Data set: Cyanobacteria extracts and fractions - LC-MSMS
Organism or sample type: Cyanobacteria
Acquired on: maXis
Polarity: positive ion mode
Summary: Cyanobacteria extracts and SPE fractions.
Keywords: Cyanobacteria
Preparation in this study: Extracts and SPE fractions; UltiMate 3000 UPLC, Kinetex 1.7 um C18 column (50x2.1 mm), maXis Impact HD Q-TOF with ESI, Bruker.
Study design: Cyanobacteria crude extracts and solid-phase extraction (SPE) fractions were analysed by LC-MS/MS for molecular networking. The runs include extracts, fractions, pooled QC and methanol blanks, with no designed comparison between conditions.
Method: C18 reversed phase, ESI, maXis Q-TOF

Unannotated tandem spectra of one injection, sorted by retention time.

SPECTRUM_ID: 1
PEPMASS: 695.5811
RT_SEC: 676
# m/z (Th),Relative
692.599,1
693.564,1
695.581,100
//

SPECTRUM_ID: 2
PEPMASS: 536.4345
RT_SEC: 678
# m/z (Th),Relative
95.057,9
105.043,13
107.059,10
119.060,19
121.077,15
123.092,19
133.078,21
143.063,11
145.079,30
147.094,23
157.079,21
159.096,17
161.112,8
171.097,19
173.113,9
175.128,10
177.144,10
183.098,8
185.113,13
195.098,10
197.113,18
199.129,10
209.116,14
211.131,12
235.133,9
444.370,12
533.488,14
534.501,100
//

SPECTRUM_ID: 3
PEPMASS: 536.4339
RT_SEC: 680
# m/z (Th),Relative
95.057,20
105.042,26
107.059,19
109.074,12
119.061,32
121.075,31
123.092,22
133.077,28
145.078,37
147.094,30
157.079,20
159.096,22
161.111,14
169.081,15
171.097,19
173.111,15
175.128,15
183.097,13
185.113,14
187.129,12
195.099,11
197.114,23
203.161,13
209.116,21
223.131,14
239.165,11
444.368,19
534.501,100
//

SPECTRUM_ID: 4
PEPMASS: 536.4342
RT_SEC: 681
# m/z (Th),Relative
95.057,17
105.043,23
107.059,16
109.075,13
119.061,46
121.075,34
123.092,20
133.077,34
143.062,14
145.078,30
147.094,32
157.080,26
159.096,20
161.112,18
169.081,17
171.097,26
173.113,15
175.128,17
177.143,23
183.097,16
185.114,15
187.129,15
197.115,27
209.115,19
211.132,14
267.199,14
444.371,18
534.500,100
//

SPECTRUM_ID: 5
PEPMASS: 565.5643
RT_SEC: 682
# m/z (Th),Relative
107.058,4
113.068,3
119.062,5
121.077,6
138.079,3
158.944,3
161.111,3
205.137,4
264.251,3
281.282,8
282.266,87
283.270,21
299.293,18
300.296,7
309.315,20
310.301,100
311.303,24
327.327,29
328.323,3
331.229,3
342.313,3
349.245,3
460.366,3
473.341,3
492.452,5
562.530,89
563.364,6
563.537,59
//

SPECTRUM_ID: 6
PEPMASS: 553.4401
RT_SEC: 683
# m/z (Th),Relative
95.056,20
105.043,41
107.058,24
109.075,24
119.059,48
121.076,43
123.093,33
133.077,40
137.109,20
143.064,19
145.079,54
147.096,50
151.087,22
157.080,42
159.095,25
161.112,30
163.128,22
171.096,30
173.114,30
177.144,32
197.115,23
203.162,24
223.131,18
269.212,22
550.531,46
550.627,100
551.534,37
551.631,58
//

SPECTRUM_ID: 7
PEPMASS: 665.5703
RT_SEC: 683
# m/z (Th),Relative
225.026,1
408.373,1
662.451,2
662.549,1
663.351,1
663.442,1
663.557,4
663.612,1
665.571,100
//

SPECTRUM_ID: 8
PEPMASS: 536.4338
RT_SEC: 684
# m/z (Th),Relative
95.057,49
105.043,54
107.059,45
119.060,100
121.076,81
123.092,39
131.062,34
133.077,82
143.063,37
145.078,82
147.095,77
157.080,78
159.096,59
161.111,54
169.081,41
171.096,68
173.113,45
175.128,48
177.144,45
183.098,38
185.113,51
187.129,40
197.114,54
199.130,30
209.116,53
211.131,37
444.369,45
534.500,81
//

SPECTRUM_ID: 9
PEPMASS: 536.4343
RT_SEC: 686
# m/z (Th),Relative
95.058,45
105.044,54
107.059,48
109.074,35
119.060,100
121.076,92
123.092,36
133.077,90
143.063,38
145.079,85
147.095,72
157.080,75
159.095,70
161.111,46
169.081,35
171.096,67
173.112,43
175.128,42
177.144,44
183.098,39
185.113,51
187.129,39
197.114,59
199.131,37
209.115,41
211.131,39
444.370,43
534.501,73
//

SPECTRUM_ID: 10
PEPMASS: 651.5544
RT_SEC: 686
# m/z (Th),Relative
649.450,1
651.554,100
//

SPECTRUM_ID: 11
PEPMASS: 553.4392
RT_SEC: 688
# m/z (Th),Relative
95.057,33
105.042,34
107.059,36
109.075,41
119.060,97
121.076,67
123.092,53
131.064,35
133.078,84
135.095,35
143.062,34
145.078,61
147.095,42
151.090,37
157.080,59
159.095,56
161.113,34
171.096,45
175.128,49
177.145,57
185.114,41
197.115,60
203.162,48
209.115,43
223.134,35
550.528,46
550.628,100
551.630,44
//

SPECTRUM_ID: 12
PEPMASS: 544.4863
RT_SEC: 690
# m/z (Th),Relative
90.949,1
105.042,5
106.045,1
249.099,1
339.265,1
440.423,1
541.539,1
542.468,8
542.521,2
544.485,100
//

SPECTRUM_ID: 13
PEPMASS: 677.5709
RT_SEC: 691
# m/z (Th),Relative
296.231,1
356.375,1
551.328,1
607.390,1
674.444,2
674.555,1
674.608,2
675.538,3
677.571,100
//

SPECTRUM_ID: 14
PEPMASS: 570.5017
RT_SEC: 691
# m/z (Th),Relative
105.044,8
107.060,3
119.061,1
121.076,2
123.094,2
131.064,2
135.095,1
146.082,1
159.096,2
161.084,2
161.112,1
169.079,1
171.096,2
177.142,1
183.098,1
195.100,1
197.114,2
199.140,2
202.151,1
227.166,2
267.195,1
271.197,1
390.310,1
475.337,2
536.425,1
568.487,41
568.559,2
570.503,100
//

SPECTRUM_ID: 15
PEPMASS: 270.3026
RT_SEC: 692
# m/z (Th),Relative
102.097,3
145.076,3
158.167,4
186.203,38
226.237,24
230.125,4
254.236,4
268.252,5
270.302,100
//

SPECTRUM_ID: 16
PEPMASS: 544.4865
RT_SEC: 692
# m/z (Th),Relative
105.043,7
133.081,1
204.040,1
339.271,2
541.498,1
541.545,3
542.469,11
542.577,1
544.487,100
//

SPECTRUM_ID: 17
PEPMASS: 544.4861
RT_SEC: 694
# m/z (Th),Relative
82.040,1
105.043,4
186.955,1
251.113,1
339.268,1
440.427,1
470.429,1
478.435,1
541.545,2
542.470,8
544.485,100
//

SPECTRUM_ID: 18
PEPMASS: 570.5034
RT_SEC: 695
# m/z (Th),Relative
105.043,7
131.065,1
133.077,2
144.074,1
159.097,1
161.116,1
171.096,1
173.110,1
177.108,1
185.113,1
205.136,2
211.129,2
226.939,1
264.256,1
279.167,1
326.298,2
327.300,1
444.370,1
536.428,1
567.554,1
568.487,33
570.504,100
//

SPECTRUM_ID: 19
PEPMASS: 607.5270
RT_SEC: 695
# m/z (Th),Relative
90.949,1
105.041,1
120.067,1
158.945,1
161.108,1
177.146,1
187.130,1
282.265,1
310.301,2
355.060,1
379.187,1
565.570,1
604.419,1
604.575,1
605.399,1
605.556,1
607.527,100
//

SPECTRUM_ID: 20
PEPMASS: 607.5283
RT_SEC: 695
# m/z (Th),Relative
137.106,1
158.944,1
166.142,1
223.138,1
282.267,1
336.315,1
342.308,1
536.492,1
566.563,1
604.407,1
604.531,1
605.417,1
605.530,2
607.527,100
//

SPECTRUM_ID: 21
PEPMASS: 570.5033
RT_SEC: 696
# m/z (Th),Relative
105.045,4
119.060,1
137.107,1
173.113,1
177.146,1
187.125,2
189.142,1
213.142,1
284.281,2
515.456,1
567.479,2
567.539,3
568.486,28
568.566,2
570.503,100
//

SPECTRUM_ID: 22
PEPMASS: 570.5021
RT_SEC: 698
# m/z (Th),Relative
105.043,6
109.073,2
128.127,1
131.061,2
159.095,1
161.108,1
215.155,1
224.132,1
264.258,1
464.428,1
467.436,1
567.480,1
567.531,1
568.487,36
570.501,100
//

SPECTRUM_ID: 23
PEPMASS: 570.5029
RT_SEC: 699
# m/z (Th),Relative
105.043,4
185.111,1
330.265,1
381.343,1
416.333,1
515.454,2
567.472,2
567.540,1
568.283,1
568.490,31
568.576,2
570.503,100
//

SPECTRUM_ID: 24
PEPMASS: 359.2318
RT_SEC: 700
# m/z (Th),Relative
90.948,8
357.203,4
359.231,100
//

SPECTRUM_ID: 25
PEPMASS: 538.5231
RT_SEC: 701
# m/z (Th),Relative
86.031,3
145.080,2
159.094,2
282.270,5
283.270,3
294.267,5
312.279,11
313.283,3
466.439,7
468.449,3
535.506,15
536.517,100
538.529,52
//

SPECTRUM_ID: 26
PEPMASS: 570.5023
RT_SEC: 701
# m/z (Th),Relative
105.043,5
109.076,1
171.101,1
218.149,1
224.128,1
284.281,1
312.320,1
330.309,1
353.199,1
437.198,1
466.439,1
515.460,1
567.195,1
567.305,1
567.464,1
567.541,1
568.396,1
568.489,28
568.568,2
570.502,100
//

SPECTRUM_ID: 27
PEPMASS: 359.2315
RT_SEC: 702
# m/z (Th),Relative
90.947,4
301.164,4
357.196,11
359.230,100
//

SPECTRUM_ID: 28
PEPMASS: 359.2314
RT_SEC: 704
# m/z (Th),Relative
357.156,6
357.196,17
357.241,5
359.232,100
//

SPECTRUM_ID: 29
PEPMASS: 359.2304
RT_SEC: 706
# m/z (Th),Relative
158.941,4
343.177,3
357.195,5
359.232,100
//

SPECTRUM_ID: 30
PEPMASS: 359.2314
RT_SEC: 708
# m/z (Th),Relative
357.192,20
359.232,100
//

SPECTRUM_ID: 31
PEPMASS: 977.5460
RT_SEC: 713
# m/z (Th),Relative
537.231,8
555.238,9
556.239,4
581.218,6
587.279,4
593.210,27
594.212,14
595.235,4
613.242,12
614.245,7
631.252,79
632.257,28
633.252,6
635.224,18
636.224,10
871.514,71
872.517,69
873.517,27
874.515,6
901.530,13
902.525,13
903.542,7
909.559,100
910.561,69
911.567,25
912.565,5
931.536,19
932.541,9
//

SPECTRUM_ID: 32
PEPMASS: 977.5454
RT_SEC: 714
# m/z (Th),Relative
511.234,4
537.224,11
538.227,4
555.239,9
581.216,5
587.264,8
593.212,22
594.218,7
613.233,11
614.245,7
631.252,62
632.255,29
633.250,5
635.226,10
636.225,5
653.246,6
871.514,71
872.519,47
873.516,17
901.532,19
902.526,10
903.528,3
909.556,100
910.561,73
911.556,16
912.576,4
931.536,17
932.534,14
//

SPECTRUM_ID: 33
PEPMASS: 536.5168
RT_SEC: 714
# m/z (Th),Relative
264.255,2
265.255,1
282.264,2
464.418,4
465.424,2
466.440,4
468.445,2
533.486,7
534.500,58
536.516,100
//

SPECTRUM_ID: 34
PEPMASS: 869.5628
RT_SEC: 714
# m/z (Th),Relative
404.195,1
531.233,1
532.241,3
557.209,1
588.250,1
590.248,1
591.258,51
592.260,16
593.270,5
594.256,1
609.266,1
866.257,5
866.522,2
866.601,4
866.685,2
866.922,2
867.271,2
867.561,3
867.667,2
869.563,100
//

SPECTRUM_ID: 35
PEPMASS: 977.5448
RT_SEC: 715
# m/z (Th),Relative
537.223,8
538.228,5
555.232,11
581.208,12
582.223,6
587.264,6
593.215,41
594.217,18
595.210,5
605.215,4
613.239,14
614.243,7
631.255,66
632.256,31
635.224,26
636.231,7
871.516,95
872.523,63
873.519,20
901.526,16
902.521,16
909.557,100
910.559,62
911.566,28
912.571,5
931.541,11
932.542,15
933.542,5
//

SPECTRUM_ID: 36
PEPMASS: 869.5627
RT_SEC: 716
# m/z (Th),Relative
404.182,2
531.241,2
555.256,2
586.290,2
589.220,2
590.240,2
591.259,53
592.264,29
609.280,2
865.637,2
866.265,3
866.596,6
866.702,2
867.281,2
867.592,2
867.664,3
867.711,2
869.564,100
//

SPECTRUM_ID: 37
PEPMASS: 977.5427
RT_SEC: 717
# m/z (Th),Relative
537.224,9
538.232,4
555.235,16
556.242,7
581.208,11
593.215,48
594.212,17
613.239,9
623.230,5
631.252,64
632.256,31
633.252,4
635.218,19
636.229,8
653.239,5
654.233,4
871.515,85
872.520,57
873.524,17
874.519,5
901.525,8
902.533,8
909.555,100
910.557,69
911.562,21
912.568,6
931.534,19
932.534,9
//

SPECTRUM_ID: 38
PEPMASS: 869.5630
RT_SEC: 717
# m/z (Th),Relative
405.193,3
531.238,3
532.250,4
589.230,4
590.233,4
591.258,49
592.265,20
593.263,6
594.265,3
837.535,3
865.513,3
866.263,3
866.522,5
867.523,4
867.603,3
869.562,100
//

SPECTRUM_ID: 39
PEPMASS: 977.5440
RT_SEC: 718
# m/z (Th),Relative
537.220,9
555.234,13
556.237,4
559.195,5
561.224,5
581.215,13
587.259,10
588.269,4
593.214,30
594.215,14
613.238,9
614.251,7
631.256,62
632.256,25
633.250,5
635.227,21
636.224,4
871.516,75
872.523,41
873.525,14
901.523,21
902.525,9
909.556,100
910.556,50
911.562,16
912.571,8
931.544,12
932.546,12
//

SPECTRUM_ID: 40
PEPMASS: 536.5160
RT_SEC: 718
# m/z (Th),Relative
101.041,1
123.092,1
204.156,1
205.135,1
262.242,2
282.265,4
311.287,2
464.423,1
466.434,4
468.455,1
469.482,1
515.139,2
533.482,6
534.500,54
536.517,100
//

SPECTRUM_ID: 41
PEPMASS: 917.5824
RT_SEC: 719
# m/z (Th),Relative
551.262,100
552.268,63
553.271,15
555.276,3
558.240,3
580.268,3
591.261,9
592.263,4
607.249,6
608.262,7
609.262,6
625.218,7
634.260,6
638.263,4
639.284,49
640.290,36
641.278,6
642.267,5
647.176,5
830.570,15
831.573,8
857.556,3
885.557,8
886.574,3
887.558,5
913.577,6
915.571,5
917.583,72
//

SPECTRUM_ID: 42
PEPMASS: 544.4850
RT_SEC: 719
# m/z (Th),Relative
105.043,8
492.456,2
541.543,2
542.464,7
542.562,2
544.484,100
//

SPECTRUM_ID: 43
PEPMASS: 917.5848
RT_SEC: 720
# m/z (Th),Relative
551.263,100
552.270,60
553.269,14
563.237,2
579.251,3
591.264,6
607.259,6
609.275,6
625.205,2
635.271,5
637.271,2
638.274,5
639.283,50
640.290,21
641.212,2
641.288,8
642.289,2
647.178,3
830.579,7
831.573,5
832.581,2
885.558,3
886.561,4
913.573,4
914.578,3
915.569,5
917.585,49
//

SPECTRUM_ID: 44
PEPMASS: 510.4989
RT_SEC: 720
# m/z (Th),Relative
256.250,2
283.262,1
379.794,1
438.411,1
440.427,6
441.417,2
442.453,2
507.464,2
508.484,32
510.501,100
//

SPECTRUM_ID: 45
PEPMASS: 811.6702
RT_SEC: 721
# m/z (Th),Relative
808.617,17
809.530,6
809.631,13
811.667,100
//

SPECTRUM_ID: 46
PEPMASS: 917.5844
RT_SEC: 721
# m/z (Th),Relative
550.256,2
551.264,100
552.270,60
553.273,15
554.273,3
579.263,5
591.255,2
607.255,10
608.262,4
625.224,4
638.270,7
639.284,44
640.285,22
641.281,4
829.573,4
830.575,12
831.575,6
832.578,2
885.560,4
886.561,2
887.565,2
913.561,2
917.584,56
//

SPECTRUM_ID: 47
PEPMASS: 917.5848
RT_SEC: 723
# m/z (Th),Relative
551.263,100
552.269,59
553.277,13
554.287,2
579.263,4
606.248,3
607.255,9
608.255,2
625.210,5
637.267,3
638.272,7
639.280,44
640.286,20
641.291,7
643.231,2
829.562,3
830.575,11
831.571,5
885.559,5
886.547,3
917.586,66
//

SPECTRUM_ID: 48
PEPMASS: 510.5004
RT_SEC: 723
# m/z (Th),Relative
204.167,1
256.246,1
257.256,1
283.248,2
311.284,1
356.322,1
438.403,1
440.420,7
441.422,3
442.429,2
443.438,1
507.474,2
508.417,1
508.485,25
510.500,100
//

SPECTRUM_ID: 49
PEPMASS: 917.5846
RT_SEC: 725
# m/z (Th),Relative
479.241,2
550.258,2
551.263,100
552.269,61
553.272,18
554.273,5
579.263,6
606.243,3
607.254,8
625.224,5
638.274,9
639.282,55
640.282,18
641.284,6
643.254,2
829.566,3
830.573,9
831.575,7
832.588,3
885.560,6
886.558,3
917.583,63
//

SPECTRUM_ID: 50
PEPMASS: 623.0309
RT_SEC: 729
# m/z (Th),Relative
289.936,4
329.948,4
331.941,7
351.950,4
353.946,4
373.955,4
393.961,13
413.969,10
415.967,10
455.983,12
457.979,5
475.990,18
477.986,28
478.980,4
540.004,83
541.006,10
558.015,29
621.413,16
623.031,100
//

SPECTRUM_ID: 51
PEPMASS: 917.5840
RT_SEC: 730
# m/z (Th),Relative
551.264,100
552.269,54
553.271,13
554.284,2
579.257,4
606.249,3
607.254,6
625.225,2
638.271,5
639.282,48
640.285,18
641.283,3
830.574,9
831.576,5
861.478,3
885.551,3
886.554,3
917.584,55
//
